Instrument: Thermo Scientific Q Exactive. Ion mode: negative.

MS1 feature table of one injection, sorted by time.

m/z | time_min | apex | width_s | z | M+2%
386.790 | 14.34 | 3.0e5 | 10 | - | -
582.896 | 14.34 | 2.8e5 | 9 | - | -
154.928 | 14.34 | 2.5e5 | 21 | - | -
544.037 | 14.34 | 2.4e5 | 8 | - | -
768.884 | 14.34 | 2.3e5 | 10 | - | -
273.001 | 14.34 | 1.9e5 | 5 | - | -
671.911 | 14.34 | 1.9e5 | 12 | - | -
539.417 | 14.34 | 1.8e5 | 7 | - | -
587.978 | 14.34 | 1.7e5 | 7 | - | -
491.014 | 14.34 | 1.1e5 | 8 | - | -
358.869 | 14.36 | 5.7e5 | 11 | - | -
252.490 | 14.36 | 5.3e5 | 7 | - | -
265.042 | 14.36 | 4.9e5 | 17 | - | -
509.989 | 14.36 | 4.4e5 | 19 | - | -
468.447 | 14.36 | 4.1e5 | 9 | - | -
532.015 | 14.36 | 3.8e5 | 8 | - | -
293.486 | 14.36 | 3.8e5 | 11 | - | -
626.859 | 14.36 | 3.2e5 | 7 | - | -
708.862 | 14.36 | 2.8e5 | 7 | - | -
479.479 | 14.36 | 2.8e5 | 8 | - | -
562.026 | 14.36 | 2.7e5 | 5 | - | -
80.963 | 14.36 | 2.6e5 | 11 | - | -
203.033 | 14.36 | 9.9e4 | 22 | - | -
238.910 | 14.38 | 8.3e5 | 12 | - | -
440.872 | 14.38 | 6.9e5 | 11 | - | -
220.899 | 14.38 | 4.8e5 | 12 | - | -
302.902 | 14.38 | 4.8e5 | 11 | - | -
517.933 | 14.38 | 4.3e5 | 15 | - | -
686.880 | 14.38 | 3.8e5 | 13 | - | -
795.961 | 14.38 | 3.4e5 | 11 | - | -
923.098 | 14.38 | 3.0e5 | 8 | - | -
730.845 | 14.38 | 2.9e5 | 12 | - | -
669.910 | 14.38 | 2.6e5 | 7 | - | -
812.848 | 14.38 | 2.5e5 | 10 | - | -
164.957 | 14.38 | 1.9e5 | 8 | - | -
626.041 | 14.38 | 1.0e5 | 8 | - | -
498.955 | 14.41 | 8.0e5 | 16 | - | -
648.925 | 14.41 | 7.5e5 | 16 | - | -
713.958 | 14.41 | 7.3e5 | 15 | - | -
528.924 | 14.41 | 5.7e5 | 11 | - | -
604.878 | 14.41 | 5.4e5 | 16 | - | -
522.875 | 14.41 | 5.3e5 | 13 | - | -
280.921 | 14.41 | 4.5e5 | 12 | - | -
692.889 | 14.41 | 4.2e5 | 7 | - | -
509.448 | 14.41 | 3.9e5 | 8 | 2 | -
558.936 | 14.41 | 3.8e5 | 11 | - | -
648.842 | 14.41 | 3.5e5 | 9 | - | -
566.839 | 14.41 | 3.4e5 | 8 | - | -
544.856 | 14.41 | 3.2e5 | 11 | - | -
790.949 | 14.41 | 3.1e5 | 15 | - | -
591.452 | 14.41 | 3.1e5 | 11 | - | -
258.913 | 14.41 | 2.9e5 | 9 | - | -
268.942 | 14.41 | 2.4e5 | 12 | - | -
938.896 | 14.41 | 2.3e5 | 12 | - | -
365.181 | 14.41 | 2.0e5 | 11 | - | -
157.011 | 14.41 | 2.0e5 | 12 | - | -
711.949 | 14.41 | 1.2e5 | 9 | - | -
386.942 | 14.43 | 8.2e5 | 18 | - | -
262.980 | 14.43 | 5.3e5 | 15 | - | -
774.892 | 14.43 | 4.8e5 | 8 | - | -
569.926 | 14.43 | 4.7e5 | 9 | - | -
633.956 | 14.43 | 4.3e5 | 7 | - | -
424.981 | 14.43 | 4.1e5 | 15 | - | -
457.954 | 14.43 | 3.9e5 | 15 | - | -
476.932 | 14.43 | 3.5e5 | 8 | - | -
462.853 | 14.43 | 3.4e5 | 11 | - | -
427.445 | 14.43 | 3.2e5 | 10 | - | -
488.983 | 14.43 | 3.0e5 | 7 | - | -
550.450 | 14.43 | 2.9e5 | 5 | - | -
547.944 | 14.43 | 2.7e5 | 16 | - | -
614.019 | 14.43 | 2.3e5 | 12 | - | -
374.004 | 14.43 | 1.4e5 | 17 | - | -
850.886 | 14.43 | 1.3e5 | 16 | - | -
246.960 | 14.43 | 1.3e5 | 7 | - | -
621.961 | 14.45 | 8.2e5 | 15 | - | -
591.949 | 14.45 | 6.6e5 | 16 | - | -
730.928 | 14.45 | 5.3e5 | 18 | - | -
834.913 | 14.45 | 4.7e5 | 15 | - | -
588.945 | 14.45 | 4.3e5 | 13 | - | -
610.928 | 14.45 | 4.2e5 | 9 | - | -
599.936 | 14.45 | 4.0e5 | 8 | - | -
561.482 | 14.45 | 3.4e5 | 16 | - | -
643.485 | 14.45 | 2.7e5 | 12 | - | -
487.923 | 14.45 | 2.7e5 | 12 | - | -
692.930 | 14.45 | 2.5e5 | 11 | - | -
684.487 | 14.45 | 1.4e5 | 9 | - | -
804.986 | 14.45 | 1.3e5 | 22 | - | -
561.984 | 14.45 | 1.1e5 | 11 | - | -
280.978 | 14.47 | 6.1e5 | 46 | - | -
97.000 | 14.47 | 4.0e5 | 14 | - | -
812.931 | 14.47 | 3.7e5 | 20 | - | -
540.458 | 14.47 | 3.3e5 | 13 | - | -
894.933 | 14.47 | 3.1e5 | 8 | - | -
754.943 | 14.47 | 1.4e5 | 11 | - | -
763.943 | 14.47 | 1.3e5 | 12 | - | -
708.946 | 14.50 | 5.8e5 | 17 | - | -
686.477 | 14.50 | 5.5e5 | 11 | - | -
856.976 | 14.50 | 4.2e5 | 11 | - | -
697.956 | 14.50 | 4.1e5 | 8 | - | -
343.982 | 14.50 | 4.0e5 | 16 | - | -
856.894 | 14.50 | 3.9e5 | 13 | - | -
746.984 | 14.50 | 3.6e5 | 8 | - | -
581.460 | 14.50 | 3.4e5 | 15 | - | -
283.028 | 14.50 | 3.0e5 | 17 | - | -
307.997 | 14.50 | 2.8e5 | 12 | - | -
551.952 | 14.50 | 2.7e5 | 13 | - | -
674.454 | 14.50 | 2.6e5 | 9 | - | -
828.988 | 14.50 | 2.6e5 | 10 | - | -
640.939 | 14.50 | 2.5e5 | 16 | - | -
627.975 | 14.50 | 1.6e5 | 13 | - | -
212.090 | 14.50 | 1.5e5 | 29 | - | -
364.737 | 14.50 | 1.4e5 | 16 | - | -
209.004 | 14.52 | 8.4e5 | 61 | - | -
673.952 | 14.52 | 7.9e5 | 11 | - | -
366.964 | 14.52 | 6.5e5 | 13 | - | -
755.955 | 14.52 | 5.1e5 | 15 | - | -
645.474 | 14.52 | 4.7e5 | 16 | - | -
521.969 | 14.52 | 4.6e5 | 8 | - | -
652.960 | 14.52 | 3.2e5 | 14 | - | -
738.959 | 14.52 | 3.1e5 | 13 | - | -
918.982 | 14.52 | 2.5e5 | 22 | - | -
976.935 | 14.52 | 1.6e5 | 20 | - | -
115.076 | 14.52 | 1.5e5 | 37 | - | -
469.948 | 14.52 | 1.1e5 | 20 | - | -
534.492 | 14.52 | 1.1e5 | 5 | - | -
662.961 | 14.54 | 6.1e5 | 15 | - | -
664.981 | 14.54 | 4.0e5 | 8 | - | -
814.017 | 14.54 | 3.2e5 | 14 | - | -
861.963 | 14.54 | 3.2e5 | 33 | - | -
817.008 | 14.54 | 2.8e5 | 18 | - | -
703.963 | 14.54 | 2.5e5 | 13 | - | -
918.946 | 14.54 | 2.4e5 | 15 | - | -
140.009 | 14.54 | 1.6e5 | 18 | - | -
429.023 | 14.54 | 1.4e5 | 12 | - | -
705.974 | 14.54 | 1.1e5 | 5 | - | -
569.006 | 14.56 | 4.2e5 | 25 | - | -
779.960 | 14.56 | 3.5e5 | 12 | - | -
227.086 | 14.56 | 3.4e5 | 25 | - | -
608.989 | 14.56 | 3.1e5 | 9 | - | -
733.013 | 14.56 | 2.5e5 | 18 | - | -
171.139 | 14.56 | 2.4e5 | 16 | - | -
74.024 | 14.56 | 2.1e5 | 14 | - | -
480.967 | 14.56 | 1.4e5 | 11 | - | -
768.480 | 14.58 | 3.9e5 | 24 | - | -
764.026 | 14.58 | 2.7e5 | 13 | - | -
92.975 | 14.58 | 1.4e5 | 18 | - | -
562.970 | 14.60 | 6.5e5 | 22 | - | -
633.494 | 14.60 | 3.8e5 | 12 | - | -
820.961 | 14.60 | 3.2e5 | 37 | - | -
551.491 | 14.60 | 2.8e5 | 15 | - | -
576.997 | 14.60 | 2.5e5 | 20 | - | -
306.198 | 14.60 | 2.5e5 | 21 | - | -
554.012 | 14.60 | 1.3e5 | 16 | - | -
895.016 | 14.63 | 8.4e5 | 31 | 1 | -
118.969 | 14.63 | 8.0e5 | 25 | - | -
122.985 | 14.63 | 6.1e5 | 11 | - | -
890.981 | 14.63 | 5.3e5 | 36 | 2 | -
487.001 | 14.63 | 4.8e5 | 17 | - | -
198.975 | 14.63 | 4.8e5 | 40 | - | -
850.483 | 14.63 | 3.9e5 | 13 | - | -
651.009 | 14.63 | 3.9e5 | 12 | - | -
526.044 | 14.63 | 3.5e5 | 5 | - | -
318.068 | 14.63 | 3.4e5 | 13 | - | -
735.005 | 14.63 | 3.2e5 | 20 | - | -
860.995 | 14.63 | 2.8e5 | 13 | - | -
690.993 | 14.63 | 1.5e5 | 8 | - | -
674.496 | 14.65 | 4.1e5 | 20 | - | -
444.041 | 14.65 | 3.6e5 | 8 | - | -
652.011 | 14.65 | 3.4e5 | 5 | - | -
548.026 | 14.65 | 1.6e5 | 8 | - | -
570.008 | 14.65 | 1.4e5 | 9 | - | -
570.092 | 14.67 | 5.0e5 | 11 | - | -
809.482 | 14.67 | 3.4e5 | 13 | - | -
488.088 | 14.67 | 2.8e5 | 9 | - | -
591.991 | 14.69 | 8.0e5 | 25 | - | -
568.009 | 14.69 | 7.2e5 | 33 | - | -
635.013 | 14.69 | 5.7e5 | 25 | - | -
849.980 | 14.69 | 5.7e5 | 22 | - | -
920.085 | 14.69 | 4.2e5 | 13 | - | -
575.494 | 14.69 | 3.9e5 | 12 | - | -
138.020 | 14.69 | 3.4e5 | 9 | - | -
928.031 | 14.69 | 3.4e5 | 18 | - | -
944.006 | 14.71 | 4.9e5 | 9 | - | -
698.499 | 14.71 | 4.5e5 | 25 | - | -
709.979 | 14.71 | 3.4e5 | 21 | - | -
836.977 | 14.71 | 3.4e5 | 36 | - | -
668.976 | 14.71 | 3.3e5 | 7 | - | -
694.004 | 14.71 | 3.2e5 | 20 | - | -
469.346 | 14.73 | 8.4e5 | 12 | - | -
444.984 | 14.73 | 5.3e5 | 50 | - | -
551.435 | 14.73 | 5.0e5 | 7 | - | -
614.986 | 14.73 | 4.2e5 | 19 | - | -
143.107 | 14.73 | 2.0e5 | 14 | - | -
775.973 | 14.73 | 1.2e5 | 12 | - | -
362.981 | 14.76 | 8.6e5 | 51 | - | -
616.496 | 14.76 | 7.2e5 | 9 | - | -
808.979 | 14.76 | 6.9e5 | 28 | - | -
739.499 | 14.76 | 5.0e5 | 17 | - | -
805.027 | 14.76 | 4.2e5 | 9 | - | -
526.987 | 14.76 | 4.2e5 | 12 | - | -
776.007 | 14.76 | 3.6e5 | 18 | - | -
347.020 | 14.76 | 3.4e5 | 23 | - | -
905.009 | 14.76 | 3.4e5 | 7 | - | -
949.018 | 14.76 | 3.2e5 | 16 | - | -
128.004 | 14.76 | 3.1e5 | 26 | - | -
633.531 | 14.76 | 2.6e5 | 16 | - | -
224.165 | 14.76 | 1.4e5 | 13 | - | -
223.916 | 14.76 | 1.2e5 | 13 | - | -
767.978 | 14.78 | 8.9e5 | 33 | - | -
141.966 | 14.78 | 6.6e5 | 36 | - | -
744.012 | 14.78 | 4.4e5 | 9 | - | -
701.022 | 14.78 | 3.3e5 | 11 | - | -
305.856 | 14.78 | 2.8e5 | 18 | - | -
469.707 | 14.78 | 1.3e5 | 8 | - | -
493.993 | 14.82 | 4.7e5 | 29 | - | -
141.123 | 14.82 | 2.7e5 | 13 | - | -
306.194 | 14.82 | 1.5e5 | 16 | - | -
844.962 | 14.85 | 1.9e5 | 31 | - | -
140.981 | 14.87 | 3.0e5 | 12 | - | -
258.047 | 14.87 | 1.5e5 | 12 | - | -
657.497 | 14.89 | 7.7e5 | 21 | - | -
797.500 | 14.89 | 5.8e5 | 28 | - | -
659.000 | 14.89 | 4.2e5 | 15 | - | -
920.502 | 14.89 | 4.0e5 | 24 | - | -
292.003 | 14.89 | 4.0e5 | 8 | - | -
974.030 | 14.89 | 3.0e5 | 12 | - | -
703.512 | 14.89 | 2.8e5 | 19 | - | -
468.714 | 14.91 | 5.8e5 | 11 | - | -
778.991 | 14.91 | 4.0e5 | 25 | - | -
741.004 | 14.91 | 3.9e5 | 25 | - | -
961.004 | 14.91 | 2.7e5 | 12 | - | -
197.048 | 14.91 | 1.5e5 | 8 | - | -
429.023 | 14.91 | 1.5e5 | 20 | - | -
144.024 | 14.93 | 4.3e5 | 17 | - | -
209.999 | 14.93 | 3.4e5 | 13 | - | -
632.537 | 14.93 | 3.1e5 | 5 | - | -
471.007 | 14.93 | 1.6e5 | 11 | - | -
551.443 | 14.96 | 7.0e5 | 11 | - | -
780.501 | 14.96 | 6.8e5 | 7 | - | -
892.026 | 14.96 | 6.8e5 | 7 | - | -
633.540 | 14.96 | 4.5e5 | 11 | - | -
821.503 | 14.96 | 4.4e5 | 10 | - | -
832.980 | 14.96 | 2.8e5 | 8 | - | -
867.517 | 14.96 | 2.6e5 | 9 | - | -
97.026 | 14.96 | 1.6e5 | 43 | - | -
318.068 | 14.96 | 1.5e5 | 8 | - | -
785.013 | 14.98 | 6.0e5 | 6 | - | -
715.497 | 14.98 | 5.0e5 | 7 | - | -
926.965 | 14.98 | 4.5e5 | 11 | - | -
551.454 | 14.98 | 4.5e5 | 34 | - | -
226.027 | 14.98 | 1.7e5 | 29 | - | -
919.999 | 15.00 | 6.9e5 | 19 | - | -
687.019 | 15.00 | 5.2e5 | 7 | - | -
800.048 | 15.00 | 4.9e5 | 7 | - | -
744.514 | 15.00 | 4.2e5 | 6 | - | -
921.547 | 15.00 | 3.8e5 | 6 | - | -
839.544 | 15.00 | 3.5e5 | 8 | - | -
469.361 | 15.02 | 8.1e5 | 27 | - | -
141.966 | 15.02 | 6.5e5 | 14 | - | -
798.544 | 15.02 | 3.6e5 | 7 | - | -
699.000 | 15.02 | 3.4e5 | 4 | - | -
690.993 | 15.02 | 1.8e5 | 14 | - | -
305.857 | 15.02 | 1.7e5 | 9 | - | -
977.019 | 15.02 | 1.6e5 | 15 | - | -
810.525 | 15.02 | 1.5e5 | 3 | - | -
580.958 | 15.02 | 1.3e5 | 9 | - | -
533.991 | 15.02 | 7.1e5 | 8 | - | -
616.496 | 15.02 | 6.5e5 | 10 | - | -
674.496 | 15.02 | 5.6e5 | 8 | - | -
633.556 | 15.02 | 2.5e5 | 9 | - | -
616.997 | 15.02 | 1.7e5 | 11 | - | -
469.706 | 15.02 | 1.3e5 | 7 | - | -
931.981 | 15.03 | 4.1e5 | 5 | - | -
592.028 | 15.03 | 3.8e5 | 25 | - | -
891.483 | 15.03 | 2.6e5 | 4 | - | -
563.012 | 15.03 | 4.5e5 | 3 | - | -
714.425 | 15.03 | 3.3e5 | 10 | - | -
709.978 | 15.03 | 3.0e5 | 2 | - | -
87.045 | 15.03 | 1.5e5 | 4 | - | -
605.015 | 15.03 | 1.5e5 | 2 | - | -
223.916 | 15.03 | 1.2e5 | 7 | - | -
879.961 | 15.04 | 2.8e5 | 7 | - | -
987.009 | 15.04 | 1.7e5 | 3 | - | -
839.004 | 15.04 | 2.5e5 | 8 | - | -
944.005 | 15.05 | 7.9e5 | 3 | - | -
550.618 | 15.05 | 7.8e5 | 33 | - | -
838.501 | 15.05 | 5.4e5 | 16 | - | -
867.016 | 15.05 | 4.1e5 | 2 | - | -
846.029 | 15.05 | 3.2e5 | 4 | - | -
735.005 | 15.05 | 1.1e5 | 3 | - | -
212.090 | 15.05 | 1.1e5 | 3 | - | -
897.498 | 15.05 | 4.8e5 | 37 | - | -
143.107 | 15.05 | 3.4e5 | 6 | - | -
387.785 | 15.05 | 2.1e5 | 41 | - | -
532.981 | 15.05 | 1.7e5 | 3 | - | -
772.995 | 15.05 | 1.1e5 | 3 | - | -
674.538 | 15.06 | 5.9e5 | 2 | - | -
472.036 | 15.06 | 5.9e5 | 20 | - | -
632.525 | 15.06 | 4.7e5 | 7 | - | -
592.493 | 15.06 | 3.4e5 | 1 | - | -
986.009 | 15.06 | 7.5e5 | 40 | - | -
645.475 | 15.06 | 3.6e5 | 2 | - | -
196.994 | 15.06 | 1.6e5 | 16 | - | -
800.048 | 15.07 | 5.0e5 | 1 | - | -
690.993 | 15.07 | 3.7e5 | 2 | - | -
144.024 | 15.07 | 4.2e5 | 7 | - | -
933.027 | 15.08 | 4.3e5 | 7 | - | -
120.020 | 15.08 | 2.9e5 | 2 | - | -
97.026 | 15.08 | 1.7e5 | 14 | - | -
879.502 | 15.08 | 5.3e5 | 4 | - | -
949.018 | 15.08 | 3.7e5 | 7 | - | -
880.547 | 15.08 | 3.2e5 | 3 | - | -
873.983 | 15.08 | 3.0e5 | 2 | - | -
987.010 | 15.08 | 1.8e5 | 5 | - | -
687.019 | 15.09 | 5.4e5 | 4 | - | -
944.507 | 15.09 | 3.3e5 | 3 | - | -
903.504 | 15.09 | 4.9e5 | 4 | - | -
509.988 | 15.09 | 3.7e5 | 1 | - | -
138.020 | 15.09 | 2.9e5 | 4 | - | -
882.049 | 15.09 | 2.8e5 | 2 | - | -
902.960 | 15.09 | 2.6e5 | 3 | - | -
817.009 | 15.09 | 1.3e5 | 3 | - | -
728.522 | 15.09 | 1.2e5 | 3 | - | -
390.033 | 15.10 | 7.1e5 | 37 | - | -
636.042 | 15.10 | 5.3e5 | 17 | - | -
633.494 | 15.10 | 1.6e5 | 3 | - | -
87.045 | 15.10 | 1.2e5 | 3 | - | -
82.003 | 15.10 | 6.7e5 | 6 | - | -
757.042 | 15.11 | 7.6e5 | 4 | 2 | -
537.016 | 15.11 | 6.0e5 | 9 | - | -
633.541 | 15.11 | 5.8e5 | 4 | - | -
797.501 | 15.11 | 5.8e5 | 4 | - | -
551.447 | 15.11 | 7.7e5 | 3 | - | -
728.020 | 15.11 | 6.9e5 | 3 | - | -
963.050 | 15.11 | 5.2e5 | 4 | - | -
715.648 | 15.11 | 3.8e5 | 2 | - | -
867.517 | 15.11 | 3.5e5 | 4 | - | -
823.007 | 15.11 | 3.3e5 | 3 | - | -
374.005 | 15.11 | 3.3e5 | 2 | - | -
972.983 | 15.11 | 1.9e5 | 2 | - | -
797.960 | 15.11 | 1.7e5 | 6 | - | -
973.527 | 15.12 | 7.7e5 | 12 | - | -
750.979 | 15.12 | 4.0e5 | 8 | - | -
891.484 | 15.12 | 3.1e5 | 2 | - | -
662.509 | 15.12 | 1.8e5 | 4 | - | -
85.595 | 15.12 | 1.5e5 | 27 | - | -
698.499 | 15.12 | 6.7e5 | 5 | - | -
821.503 | 15.12 | 5.6e5 | 4 | - | -
780.501 | 15.12 | 5.0e5 | 2 | - | -
691.185 | 15.12 | 2.6e5 | 37 | - | -
221.030 | 15.12 | 1.7e5 | 2 | - | -
756.499 | 15.13 | 7.3e5 | 1 | - | -
744.012 | 15.13 | 5.9e5 | 6 | - | -
862.504 | 15.13 | 5.2e5 | 4 | - | -
388.272 | 15.13 | 1.8e5 | 7 | - | -
619.019 | 15.13 | 4.9e5 | 7 | - | -
605.017 | 15.13 | 1.7e5 | 3 | - | -
470.361 | 15.13 | 1.1e5 | 2 | - | -
308.031 | 15.14 | 6.2e5 | 10 | - | -
867.018 | 15.14 | 5.3e5 | 2 | - | -
575.494 | 15.14 | 4.9e5 | 4 | - | -
809.483 | 15.14 | 3.3e5 | 2 | - | -
768.484 | 15.14 | 2.6e5 | 3 | - | -
715.662 | 15.14 | 1.5e5 | 2 | - | -
201.020 | 15.14 | 1.5e5 | 2 | - | -
762.960 | 15.14 | 1.2e5 | 2 | - | -
921.046 | 15.15 | 8.5e5 | 9 | - | -
550.623 | 15.15 | 7.4e5 | 3 | - | -
769.022 | 15.15 | 6.8e5 | 5 | - | -
632.526 | 15.15 | 4.4e5 | 4 | - | -
592.028 | 15.15 | 3.4e5 | 2 | - | -
155.032 | 15.15 | 3.1e5 | 30 | - | -
856.978 | 15.15 | 1.5e5 | 3 | - | -
282.974 | 15.15 | 1.4e5 | 3 | - | -
703.011 | 15.15 | 6.1e5 | 4 | 2 | -
687.019 | 15.15 | 6.0e5 | 4 | - | -
659.000 | 15.15 | 4.2e5 | 3 | - | -
651.011 | 15.15 | 1.4e5 | 8 | - | -
633.536 | 15.16 | 6.0e5 | 3 | - | -
785.513 | 15.16 | 3.6e5 | 3 | - | -
908.518 | 15.16 | 3.1e5 | 5 | - | -
962.549 | 15.16 | 3.0e5 | 4 | - | -
694.003 | 15.16 | 1.6e5 | 2 | - | -
662.009 | 15.16 | 5.1e5 | 9 | - | -
826.015 | 15.16 | 4.8e5 | 7 | 2 | -
621.007 | 15.16 | 4.0e5 | 2 | - | -
526.987 | 15.16 | 3.6e5 | 2 | - | -
645.475 | 15.16 | 1.6e5 | 4 | - | -
846.029 | 15.17 | 3.9e5 | 2 | - | -
563.012 | 15.17 | 3.6e5 | 4 | - | -
714.429 | 15.17 | 2.8e5 | 5 | - | -
715.644 | 15.17 | 1.9e5 | 4 | - | -
961.503 | 15.17 | 1.6e5 | 7 | - | -
985.508 | 15.17 | 1.5e5 | 4 | - | -
554.016 | 15.17 | 1.3e5 | 3 | - | -
627.975 | 15.17 | 1.3e5 | 3 | - | -
511.026 | 15.17 | 1.3e5 | 3 | - | -
810.022 | 15.17 | 6.9e5 | 4 | - | -
718.045 | 15.17 | 5.5e5 | 21 | - | -
604.515 | 15.17 | 4.9e5 | 4 | - | -
